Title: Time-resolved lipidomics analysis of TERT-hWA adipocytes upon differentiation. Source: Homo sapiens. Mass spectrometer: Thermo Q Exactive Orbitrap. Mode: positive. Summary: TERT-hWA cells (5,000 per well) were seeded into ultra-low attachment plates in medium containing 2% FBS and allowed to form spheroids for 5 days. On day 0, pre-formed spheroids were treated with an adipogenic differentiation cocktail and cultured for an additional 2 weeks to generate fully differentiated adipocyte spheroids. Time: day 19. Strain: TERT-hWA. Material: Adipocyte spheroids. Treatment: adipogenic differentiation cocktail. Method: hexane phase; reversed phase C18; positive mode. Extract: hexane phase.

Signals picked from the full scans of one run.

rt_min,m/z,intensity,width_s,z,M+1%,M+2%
3.19,320.2798,1.2e5,13,-,-,-
3.19,348.3111,1.1e5,13,-,-,-
3.19,530.3693,8.6e4,10,-,-,-
3.19,303.2533,4.0e4,13,-,-,-
3.19,485.1131,3.1e4,16,-,-,-
3.19,297.0827,2.7e4,18,-,-,-
3.19,371.1017,2.6e4,37,-,-,-
3.19,292.2122,1.7e4,29,-,-,-
3.19,306.1914,1.7e4,16,-,-,-
3.19,283.1492,1.5e4,32,-,-,-
3.23,422.3482,8.3e4,13,-,-,-
3.23,460.7838,1.9e4,48,-,-,-
3.23,422.8092,1.8e4,107,-,-,-
3.23,364.8505,1.6e4,97,-,-,-
3.23,273.2211,1.5e4,18,-,-,-
3.28,456.3325,8.6e4,13,-,-,-
3.28,341.2668,2.9e4,10,-,-,-
3.28,401.4105,2.1e4,99,-,-,-
3.28,283.2261,1.7e4,105,-,-,-
3.28,350.2176,1.7e4,91,-,-,-
3.28,300.2781,1.6e4,24,-,-,-
3.32,307.3039,2.4e4,139,-,-,-
3.32,290.2329,1.6e4,10,-,-,-
3.32,281.8430,1.6e4,26,-,-,-
3.32,293.2107,1.4e4,21,-,-,-
3.36,356.3163,2.7e4,34,-,-,-
3.36,300.1809,1.7e4,66,-,-,-
3.41,412.3062,9.3e4,13,-,-,-
3.41,408.7811,2.2e4,219,-,-,-
3.41,256.1909,1.6e4,45,-,-,-
3.45,408.2303,1.9e5,332,-,-,-
3.45,378.3218,8.7e4,16,-,-,-
3.45,500.3956,5.7e4,13,-,-,-
3.45,420.3327,4.9e4,16,-,-,-
3.45,466.4109,4.2e4,40,-,-,-
3.45,342.3369,1.5e4,27,-,-,-
3.45,256.3001,1.5e4,32,-,-,-
3.45,348.2381,1.5e4,16,-,-,-
3.45,384.2082,1.5e4,21,-,-,-
3.50,414.8682,4.0e4,321,-,-,-
3.50,368.2649,2.0e4,85,-,-,-
3.54,304.8946,1.1e5,327,-,-,-
3.54,291.8718,1.7e4,24,-,-,-
3.54,264.9286,1.5e4,19,-,-,-
3.58,337.2351,1.8e5,11,-,-,-
3.58,422.2904,3.7e4,515,-,-,-
3.58,278.2693,2.3e4,163,-,-,-
3.58,346.2955,1.9e4,29,-,-,-
3.58,305.2522,1.5e4,29,-,-,-
3.63,456.2304,9.1e4,136,-,-,-
3.63,456.3689,8.9e4,11,-,-,-
3.63,368.2800,6.1e4,13,-,-,-
3.63,380.2799,4.2e4,101,-,-,-
3.63,396.3115,3.4e4,11,-,-,-
3.63,295.9568,3.0e4,217,-,-,-
3.63,294.1701,1.6e4,37,-,-,-
3.67,452.3374,6.6e4,208,1,34,-
3.67,334.2953,3.7e4,19,-,-,-
3.67,335.2215,3.4e4,141,-,-,-
3.67,362.3268,2.7e4,11,-,-,-
3.67,416.8653,1.9e4,40,-,-,-
3.67,253.2160,1.8e4,37,-,-,-
3.67,510.4372,1.7e4,19,-,-,-
3.67,565.3540,1.6e4,21,-,-,-
3.67,320.2434,1.5e4,21,-,-,-
3.72,422.3846,8.7e4,138,-,-,-
3.72,429.2617,3.8e4,114,-,-,-
3.72,298.2379,1.3e4,16,-,-,-
3.76,476.3173,1.2e5,11,-,-,-
3.76,682.3640,6.0e4,112,-,-,-
3.76,716.5526,4.9e4,24,-,-,-
3.76,290.2327,1.7e4,19,-,-,-
3.81,329.3611,2.3e4,131,-,-,-
3.81,318.2429,1.7e4,29,-,-,-
3.81,751.3825,1.4e4,19,-,-,-
3.85,450.3217,6.6e4,147,1,28,-
3.85,654.3327,3.9e4,117,1,45,-
3.85,303.2319,2.8e4,117,-,-,-
3.85,271.1696,2.1e4,19,-,-,-
3.85,321.2060,1.6e4,19,-,-,-
3.85,350.2539,1.6e4,29,-,-,-
3.89,418.3168,2.1e5,8,1,23,-
3.89,334.3317,1.3e5,222,-,-,-
3.89,412.3425,1.3e5,11,-,-,-
3.89,288.9222,1.2e5,367,-,-,-
3.89,672.5261,8.4e4,16,1,47,-
3.89,420.8120,4.1e4,176,-,-,-
3.89,379.3614,3.9e4,95,-,-,-
3.89,601.9420,2.6e4,50,-,-,-
3.89,370.1291,2.4e4,133,-,-,-
3.89,683.3672,2.4e4,64,-,-,-
3.89,546.4006,2.2e4,40,-,-,-
3.89,287.2006,2.1e4,104,-,-,-
3.89,266.8498,2.0e4,45,-,-,-
3.89,293.1735,2.0e4,66,-,-,-
3.89,257.0997,2.0e4,48,-,-,-
3.89,462.1470,1.9e4,37,-,-,-
3.89,348.8776,1.7e4,50,-,-,-
3.94,628.5001,1.3e5,16,1,32,-
3.94,457.2338,2.7e4,134,-,-,-
